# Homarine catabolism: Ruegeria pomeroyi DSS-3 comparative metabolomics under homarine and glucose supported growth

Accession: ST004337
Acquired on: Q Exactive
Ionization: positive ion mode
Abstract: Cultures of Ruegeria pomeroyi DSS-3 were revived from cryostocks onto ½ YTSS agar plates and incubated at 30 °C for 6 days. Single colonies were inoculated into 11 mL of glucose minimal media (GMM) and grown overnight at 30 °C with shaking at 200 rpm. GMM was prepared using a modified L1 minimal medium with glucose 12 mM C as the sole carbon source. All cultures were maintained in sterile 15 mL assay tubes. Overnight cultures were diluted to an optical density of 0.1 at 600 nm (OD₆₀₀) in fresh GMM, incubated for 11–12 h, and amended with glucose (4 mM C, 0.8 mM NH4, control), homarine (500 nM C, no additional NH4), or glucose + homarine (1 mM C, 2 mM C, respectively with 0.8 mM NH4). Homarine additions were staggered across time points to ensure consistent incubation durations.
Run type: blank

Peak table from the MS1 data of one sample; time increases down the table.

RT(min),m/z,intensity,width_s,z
23.55,259.916,1.7e4,30,-
23.57,166.046,1.6e5,136,-
23.57,96.056,1.4e5,9,-
23.57,272.143,1.3e5,19,-
23.57,120.056,9.2e4,9,-
23.57,216.095,7.8e4,36,-
23.57,86.097,6.4e4,7,-
23.57,184.057,5.9e4,92,-
23.57,107.061,5.8e4,8,-
23.57,70.041,5.5e4,8,-
23.57,259.147,5.1e4,12,-
23.57,144.138,2.8e4,9,-
23.57,168.044,2.6e4,21,-
23.57,126.078,2.6e4,15,-
23.57,226.732,2.3e4,38,-
23.57,121.040,2.3e4,8,-
23.57,164.107,2.2e4,12,-
23.57,142.123,2.1e4,14,-
23.57,221.071,2.1e4,10,-
23.57,123.092,2.0e4,8,-
23.57,144.065,2.0e4,16,-
23.58,80.050,1.4e5,16,-
23.58,96.045,1.4e5,12,-
23.58,159.022,1.0e5,6,-
23.58,226.053,8.4e4,13,-
23.58,137.057,7.2e4,6,-
23.58,85.051,6.4e4,10,-
23.58,113.046,6.4e4,13,-
23.58,252.045,6.2e4,16,-
23.58,277.098,5.8e4,16,-
23.58,84.045,5.2e4,11,-
23.58,318.112,5.2e4,8,-
23.58,240.069,4.2e4,7,-
23.58,223.054,3.8e4,6,-
23.58,84.081,3.5e4,6,-
23.58,121.051,3.0e4,10,-
23.58,91.042,3.0e4,54,-
23.58,139.087,2.9e4,6,-
23.58,106.066,2.7e4,10,-
23.58,280.984,2.5e4,48,-
23.58,99.067,2.4e4,18,-
23.58,144.081,2.4e4,25,-
23.58,135.067,2.3e4,25,-
23.58,142.086,2.1e4,8,-
23.58,223.021,2.1e4,20,-
23.58,186.185,2.0e4,29,-
23.58,453.903,1.9e4,31,-
23.58,373.945,1.7e4,15,-
23.58,126.091,1.7e4,27,-
23.58,114.030,1.6e4,5,-
23.60,167.013,1.0e5,125,-
23.60,69.045,7.4e4,15,-
23.60,142.004,3.0e4,43,-
23.60,234.134,2.6e4,24,-
23.60,144.102,2.3e4,32,-
23.60,239.985,2.3e4,47,-
23.60,123.067,2.0e4,28,-
23.62,236.072,1.1e5,27,-
23.62,108.045,4.0e4,16,-
23.62,179.035,3.4e4,17,-
23.62,437.925,3.0e4,69,-
23.62,219.983,2.5e4,78,-
23.62,142.996,2.2e4,8,-
23.62,150.066,2.2e4,15,-
23.62,345.916,2.1e4,11,-
23.62,126.041,1.9e4,52,-
23.62,113.035,1.9e4,6,-
23.62,226.180,1.8e4,9,-
23.63,137.082,6.2e4,12,-
23.63,97.051,4.9e4,12,-
23.63,77.039,4.6e4,9,-
23.63,187.978,2.7e4,34,-
23.63,135.102,2.6e4,30,-
23.63,273.146,2.2e4,8,-
23.65,111.092,7.1e4,8,-
23.65,197.017,7.0e4,101,-
23.65,198.001,6.9e4,129,-
23.65,199.053,3.7e4,17,-
23.65,167.068,3.7e4,45,-
23.65,199.949,3.4e4,19,-
23.65,60.067,3.3e4,7,-
23.65,222.965,3.0e4,19,-
23.65,260.997,2.4e4,78,-
23.65,230.085,2.3e4,22,-
23.65,336.122,1.9e4,10,-
23.65,88.040,1.9e4,16,-
23.65,163.029,1.8e4,24,-
23.66,198.185,3.8e4,23,-
23.66,199.996,3.1e4,33,-
23.66,127.075,2.4e4,11,-
23.66,325.960,2.3e4,12,-
23.66,164.136,2.2e4,7,-
23.66,197.972,2.2e4,29,-
23.68,181.939,5.1e4,38,-
23.68,199.006,4.4e4,7,-
23.68,259.008,3.2e4,33,-
23.68,140.017,3.1e4,21,-
23.68,297.960,2.9e4,31,-
23.68,222.952,2.7e4,8,-
23.68,314.001,2.7e4,36,-
23.68,120.091,2.5e4,16,-
23.68,115.076,2.1e4,26,-
23.68,311.945,1.7e4,16,-
23.70,86.061,1.8e5,27,-
23.70,137.984,1.7e5,582,-
23.70,208.039,2.2e4,8,-
23.70,245.020,1.7e4,8,-
23.71,196.017,3.5e4,23,-
23.71,122.060,2.8e4,42,-
23.71,327.944,2.3e4,11,-
23.71,151.087,2.2e4,8,-
23.71,144.138,2.1e4,20,-
23.71,114.030,1.7e4,6,-
23.71,378.901,1.7e4,15,-
23.71,164.034,1.7e4,7,-
23.71,154.005,1.7e4,18,-
23.73,154.990,1.6e5,27,-
23.73,132.066,2.9e4,15,-
23.73,131.974,2.4e4,13,-
23.73,163.075,1.8e4,8,-
23.74,203.007,6.1e4,64,-
23.74,213.077,3.2e4,28,-
23.74,173.001,2.9e4,19,-
23.74,128.046,2.2e4,18,-
23.74,172.097,1.9e4,7,-
23.74,201.973,1.7e4,23,-
23.76,240.143,2.3e4,14,-
23.77,77.039,4.8e4,12,-
23.77,181.122,1.9e4,19,-
23.77,142.996,1.9e4,9,-
23.79,119.040,1.5e5,103,-
23.79,334.089,2.7e4,31,-
23.79,236.897,2.7e4,43,-
23.79,227.018,2.2e4,17,-
23.79,257.968,2.2e4,43,-
23.79,123.081,1.7e4,13,-
23.80,211.952,2.5e4,63,-
23.80,124.037,2.2e4,71,-
23.80,144.066,1.9e4,16,-
23.82,185.117,2.2e4,7,-
23.82,101.060,2.0e4,16,-
23.82,183.939,2.0e4,30,-
23.82,144.043,2.0e4,11,-
23.82,536.165,2.0e4,8,-
23.82,142.086,1.8e4,13,-
23.83,221.017,4.4e4,86,-
23.83,233.968,2.8e4,32,-
23.83,108.058,2.2e4,58,-
23.83,121.973,2.0e4,16,-
23.83,453.903,1.8e4,13,-
23.83,127.106,1.8e4,16,-
23.85,260.912,5.0e4,36,-
23.85,217.950,2.9e4,19,-
23.85,165.077,2.1e4,31,-
23.85,145.934,2.0e4,20,-
23.85,218.896,2.0e4,23,-
23.87,171.959,8.9e4,122,-
23.87,278.995,2.3e4,15,-
23.87,152.128,2.2e4,37,-
23.88,154.061,2.6e4,5,-
23.90,144.113,3.4e4,9,-
23.90,165.064,2.8e4,41,-
23.90,125.045,2.4e4,21,-
23.91,403.937,2.3e4,74,-
23.91,199.180,2.0e4,13,-
23.91,232.984,2.0e4,20,-
23.91,123.092,1.9e4,13,-
23.93,218.984,3.5e4,53,-
23.93,60.067,3.1e4,32,-
23.93,152.036,2.2e4,16,-
23.93,173.081,2.1e4,11,-
23.94,174.001,4.2e4,28,-
23.94,77.039,4.2e4,44,-
23.94,392.287,3.5e4,13,-
23.94,137.071,2.5e4,44,-
23.94,222.953,1.9e4,4,-
23.96,229.143,2.9e4,41,-
23.96,259.963,2.1e4,77,-
23.96,239.985,2.1e4,11,-
23.97,123.075,2.6e4,9,-
23.97,114.103,2.2e4,14,-
23.99,149.082,3.5e4,19,-
23.99,304.248,3.2e4,95,-
23.99,160.062,2.8e4,23,-
23.99,61.051,2.8e4,5,-
23.99,127.075,2.6e4,25,-
23.99,208.039,1.9e4,13,-
24.00,101.035,6.7e4,32,-
24.00,134.071,2.0e4,10,-
24.02,125.096,2.5e4,13,-
24.02,144.043,2.4e4,8,-
24.02,113.060,2.1e4,19,-
24.02,86.073,1.7e4,8,-
24.02,168.113,1.6e4,11,-
24.04,142.054,6.0e4,58,-
24.04,237.987,4.6e4,62,-
24.04,157.086,3.2e4,60,-
24.04,152.118,2.8e4,5,-
24.04,276.196,2.3e4,7,-
24.04,226.180,2.2e4,8,-
